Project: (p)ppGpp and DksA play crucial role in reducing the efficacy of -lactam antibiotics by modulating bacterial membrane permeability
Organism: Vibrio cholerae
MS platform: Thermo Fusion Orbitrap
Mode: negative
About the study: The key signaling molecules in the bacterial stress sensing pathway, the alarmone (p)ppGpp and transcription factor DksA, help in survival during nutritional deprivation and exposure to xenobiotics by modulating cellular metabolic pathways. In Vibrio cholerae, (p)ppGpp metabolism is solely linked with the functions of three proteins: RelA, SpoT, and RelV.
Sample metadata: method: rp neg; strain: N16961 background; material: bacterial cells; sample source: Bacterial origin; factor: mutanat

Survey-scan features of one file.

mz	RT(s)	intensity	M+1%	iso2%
181.977	352	4.3e3	-	-
267.010	352	3.8e3	-	-
456.879	352	3.2e3	-	-
101.941	354	4.7e3	-	-
367.004	354	4.1e3	-	-
85.029	354	3.6e3	-	-
125.024	354	3.5e3	-	-
104.954	356	2.4e4	-	-
273.034	356	7.7e3	-	-
361.872	356	4.2e3	-	-
598.854	356	3.3e3	-	-
617.226	356	3.1e3	-	-
138.056	357	1.7e4	-	-
357.251	357	7.6e3	-	-
91.235	357	7.3e3	-	-
263.956	357	3.7e3	-	-
179.981	357	3.3e3	-	-
387.877	357	3.2e3	-	-
134.047	359	3.0e4	-	-
272.981	359	4.5e3	-	-
289.934	359	4.0e3	-	-
197.808	359	3.8e3	-	-
548.874	359	3.2e3	-	-
130.944	361	3.5e4	-	-
589.284	361	3.2e4	-	-
259.130	361	1.2e4	-	-
507.221	361	8.5e3	-	-
622.622	361	4.4e3	-	-
118.992	361	3.8e3	-	-
151.040	361	3.7e3	-	-
320.904	361	3.4e3	-	-
139.076	363	2.4e4	-	-
314.209	363	2.3e4	-	-
209.919	363	8.3e3	-	-
279.857	363	7.4e3	-	-
536.884	363	4.9e3	-	-
250.145	363	3.4e3	-	-
141.019	363	3.2e3	-	-
143.108	363	3.0e3	-	-
211.918	364	8.7e3	-	-
